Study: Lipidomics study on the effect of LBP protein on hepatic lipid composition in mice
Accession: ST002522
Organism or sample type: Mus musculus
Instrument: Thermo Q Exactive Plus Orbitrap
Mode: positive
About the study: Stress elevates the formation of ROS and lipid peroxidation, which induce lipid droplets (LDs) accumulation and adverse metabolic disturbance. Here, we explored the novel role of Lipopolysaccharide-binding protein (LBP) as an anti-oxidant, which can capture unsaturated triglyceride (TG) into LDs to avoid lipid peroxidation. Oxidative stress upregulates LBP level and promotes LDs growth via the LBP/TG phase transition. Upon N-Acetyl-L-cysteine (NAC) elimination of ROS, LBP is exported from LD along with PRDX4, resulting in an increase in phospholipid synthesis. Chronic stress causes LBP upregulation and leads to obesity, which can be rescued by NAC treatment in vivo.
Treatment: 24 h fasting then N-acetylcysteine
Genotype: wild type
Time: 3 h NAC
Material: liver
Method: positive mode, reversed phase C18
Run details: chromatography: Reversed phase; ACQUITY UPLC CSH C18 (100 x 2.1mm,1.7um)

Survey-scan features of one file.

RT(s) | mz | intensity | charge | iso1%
635 | 860.612 | 8.7e6 | 1 | 47
635 | 1608.188 | 4.3e6 | 1 | 74
635 | 209.654 | 3.9e6 | 2 | 16
635 | 209.661 | 2.6e6 | - | -
635 | 1538.113 | 2.6e6 | - | -
635 | 1606.174 | 2.2e6 | 1 | 55
635 | 209.905 | 2.1e6 | - | -
635 | 1582.175 | 2.0e6 | 1 | 61
635 | 1570.173 | 1.6e6 | - | -
635 | 836.541 | 1.4e6 | - | -
635 | 209.911 | 1.3e6 | - | -
635 | 1572.187 | 1.3e6 | - | -
635 | 1648.221 | 1.0e6 | 1 | 113
635 | 876.586 | 1.0e6 | - | -
635 | 847.687 | 1.0e6 | - | -
635 | 1604.157 | 8.9e5 | 1 | 129
637 | 1540.130 | 3.6e6 | 1 | 74
637 | 597.411 | 2.5e6 | - | -
637 | 622.540 | 2.4e6 | 1 | 50
637 | 629.549 | 2.2e6 | 1 | 40
637 | 620.488 | 2.1e6 | - | -
637 | 1624.220 | 1.7e6 | 1 | 86
638 | 732.553 | 9.2e6 | 1 | 44
638 | 848.651 | 7.4e6 | 1 | 59
638 | 760.638 | 3.4e6 | 1 | 16
638 | 578.549 | 1.4e6 | - | -
639 | 1590.182 | 2.7e6 | 1 | 107
639 | 1520.102 | 2.6e6 | 1 | 114
639 | 1512.127 | 1.1e6 | 1 | 68
639 | 757.555 | 7.8e5 | - | -
640 | 774.540 | 7.5e6 | 1 | 46
640 | 747.638 | 5.4e6 | 1 | 53
640 | 611.540 | 3.2e6 | 1 | 52
640 | 1538.147 | 2.2e6 | 1 | 81
640 | 1546.115 | 2.0e6 | 1 | 89
640 | 502.292 | 2.0e6 | - | -
640 | 853.678 | 1.9e6 | 1 | 57
640 | 1563.148 | 1.9e6 | 1 | 124
640 | 1454.093 | 1.5e6 | 1 | 70
640 | 484.281 | 1.3e6 | - | -
640 | 1496.102 | 1.0e6 | 1 | 85
640 | 1510.118 | 9.7e5 | - | -
640 | 282.278 | 9.1e5 | - | -
640 | 1561.131 | 6.6e5 | - | -
641 | 864.645 | 1.2e7 | 1 | 52
641 | 1534.118 | 4.1e6 | 1 | 88
641 | 642.582 | 4.0e6 | 1 | 40
641 | 1530.130 | 2.5e6 | 1 | 112
641 | 539.445 | 1.3e6 | - | -
641 | 566.549 | 1.2e6 | - | -
641 | 914.662 | 1.2e6 | - | -
641 | 744.589 | 6.5e5 | - | -
642 | 898.783 | 6.2e6 | - | -
642 | 900.800 | 5.9e6 | 1 | 55
642 | 875.787 | 5.2e6 | - | -
642 | 873.772 | 4.3e6 | - | -
642 | 574.482 | 4.0e6 | - | -
642 | 896.768 | 3.0e6 | - | -
642 | 820.620 | 2.4e6 | - | -
642 | 794.604 | 2.3e6 | 1 | 37
642 | 834.636 | 1.9e6 | 1 | 64
642 | 926.813 | 1.6e6 | - | -
642 | 924.799 | 1.6e6 | 1 | 58
642 | 804.550 | 1.6e6 | 1 | 59
642 | 870.754 | 1.5e6 | - | -
642 | 904.826 | 1.2e6 | - | -
642 | 928.830 | 1.2e6 | - | -
642 | 716.595 | 1.1e6 | - | -
643 | 283.205 | 1.7e6 | - | -
643 | 734.605 | 9.2e5 | - | -
643 | 217.107 | 6.3e5 | - | -
644 | 1514.150 | 5.5e6 | 1 | 82
644 | 523.450 | 3.9e6 | 1 | 40
644 | 541.461 | 3.8e6 | 1 | 40
644 | 800.555 | 2.8e6 | 1 | 42
644 | 1533.163 | 2.0e6 | - | -
646 | 763.521 | 4.1e6 | - | -
646 | 523.508 | 3.6e6 | 1 | 37
646 | 1572.190 | 2.3e6 | - | -
646 | 806.633 | 1.5e6 | - | -
646 | 648.556 | 8.3e5 | - | -
647 | 639.495 | 5.5e6 | 1 | 32
647 | 1470.899 | 5.1e6 | 1 | 84
647 | 807.635 | 2.2e6 | - | -
647 | 669.545 | 2.1e6 | - | -
647 | 1487.926 | 1.5e6 | 1 | 116
647 | 600.507 | 1.3e6 | - | -
647 | 1571.177 | 1.2e6 | - | -
648 | 313.273 | 7.8e6 | 1 | 22
648 | 781.621 | 6.9e6 | - | -
648 | 617.513 | 6.3e6 | 1 | 44
648 | 918.685 | 4.9e6 | 1 | 87
648 | 742.612 | 4.0e6 | 1 | 44
648 | 1521.232 | 3.1e6 | 1 | 91
648 | 850.629 | 2.3e6 | - | -
648 | 944.701 | 1.9e6 | - | -
648 | 361.273 | 1.6e6 | - | -
649 | 826.630 | 5.4e6 | 1 | 51
649 | 301.225 | 5.1e6 | - | -
649 | 704.557 | 2.8e6 | 1 | 51
649 | 826.569 | 2.8e6 | - | -
649 | 824.652 | 2.7e6 | 1 | 75
649 | 1574.202 | 2.5e6 | 1 | 102
649 | 1540.163 | 2.2e6 | 1 | 94
649 | 804.589 | 1.4e6 | - | -
650 | 1547.251 | 7.2e6 | 1 | 92
650 | 643.528 | 4.8e6 | - | -
650 | 339.289 | 4.3e6 | 1 | 33
650 | 584.523 | 1.5e6 | - | -
650 | 808.625 | 1.0e6 | - | -
650 | 832.652 | 1.0e6 | - | -
651 | 1598.202 | 3.5e6 | 1 | 92
651 | 1556.158 | 1.7e6 | 1 | 104
651 | 1546.177 | 1.6e6 | - | -
652 | 780.591 | 6.8e6 | 1 | 54
652 | 301.230 | 2.4e6 | - | -
652 | 1570.183 | 1.2e6 | - | -
653 | 1584.191 | 1.1e7 | 1 | 109
653 | 822.632 | 3.1e6 | - | -
653 | 1517.168 | 2.2e6 | - | -
654 | 1599.279 | 9.2e6 | 1 | 115
654 | 734.604 | 4.3e6 | - | -
654 | 766.574 | 4.1e6 | 1 | 51
654 | 820.580 | 3.8e6 | 1 | 63
654 | 990.703 | 3.7e6 | 1 | 74
654 | 655.567 | 3.0e6 | 1 | 57
654 | 1592.159 | 2.8e6 | 1 | 119
654 | 383.330 | 9.4e5 | - | -
655 | 202.913 | 6.4e6 | - | -
655 | 202.919 | 4.3e6 | - | -
655 | 203.164 | 3.4e6 | - | -
655 | 1607.250 | 2.9e6 | - | -
655 | 817.678 | 2.9e6 | 1 | 59
655 | 203.170 | 2.4e6 | - | -
655 | 818.564 | 2.3e6 | 1 | 50
656 | 874.783 | 6.9e6 | 1 | 61
656 | 898.782 | 5.9e6 | - | -
656 | 872.769 | 5.8e6 | - | -
656 | 900.800 | 5.6e6 | 1 | 55
656 | 876.799 | 3.9e6 | - | -
656 | 522.597 | 2.8e6 | 1 | 56
656 | 599.503 | 2.2e6 | - | -
656 | 731.604 | 1.8e6 | - | -
656 | 1558.170 | 1.6e6 | - | -
656 | 767.538 | 1.1e6 | - | -
656 | 1549.190 | 9.5e5 | - | -
657 | 1187.749 | 3.3e6 | 1 | 67
657 | 803.663 | 2.9e6 | 1 | 41
657 | 724.562 | 1.3e6 | - | -
658 | 833.649 | 1.1e7 | 1 | 52
658 | 1602.236 | 4.7e6 | 1 | 120
658 | 1205.777 | 4.1e6 | 1 | 47
658 | 807.635 | 2.6e6 | - | -
658 | 1611.209 | 1.4e6 | - | -
659 | 798.635 | 4.2e6 | 1 | 59
659 | 203.654 | 2.9e6 | - | -
659 | 203.660 | 1.6e6 | - | -
659 | 203.905 | 1.4e6 | - | -
659 | 829.678 | 1.1e6 | - | -
659 | 203.911 | 7.5e5 | - | -
661 | 844.643 | 9.2e6 | 1 | 58
661 | 672.557 | 5.5e6 | 1 | 40
661 | 890.661 | 4.1e6 | 1 | 64
661 | 822.598 | 2.5e6 | 1 | 47
661 | 804.591 | 8.8e5 | - | -
661 | 666.515 | 8.6e5 | - | -
662 | 267.210 | 6.0e6 | 1 | 22
662 | 301.216 | 5.9e6 | - | -
662 | 872.649 | 5.8e6 | 1 | 55
662 | 1204.776 | 5.5e6 | - | -
662 | 659.543 | 9.0e5 | - | -
662 | 539.446 | 7.0e5 | - | -
663 | 593.514 | 9.6e6 | 1 | 35
663 | 824.651 | 9.3e6 | 1 | 53
663 | 1208.000 | 7.1e6 | 1 | 93
663 | 990.703 | 4.2e6 | 1 | 63
663 | 541.460 | 3.3e6 | - | -
663 | 263.237 | 2.7e6 | - | -
663 | 810.633 | 2.1e6 | - | -
663 | 611.603 | 2.0e6 | - | -
663 | 282.279 | 1.8e6 | - | -
663 | 698.570 | 1.0e6 | - | -
663 | 639.638 | 9.6e5 | - | -
663 | 837.544 | 9.0e5 | - | -
663 | 524.453 | 8.3e5 | - | -
664 | 1181.038 | 1.2e7 | 1 | 82
664 | 1154.074 | 6.4e6 | 1 | 86
664 | 1132.094 | 4.7e6 | 1 | 108
664 | 530.528 | 3.4e6 | 1 | 38
664 | 264.268 | 3.4e6 | - | -
664 | 604.507 | 3.3e6 | - | -
664 | 653.654 | 2.1e6 | - | -
664 | 868.616 | 1.8e6 | 1 | 72
664 | 792.589 | 1.4e6 | - | -
664 | 854.662 | 1.0e6 | - | -
665 | 840.646 | 1.2e7 | 1 | 51
665 | 828.649 | 7.3e6 | 1 | 52
665 | 822.635 | 4.6e6 | 1 | 49
665 | 667.670 | 3.5e6 | 1 | 43
665 | 654.657 | 1.5e6 | - | -
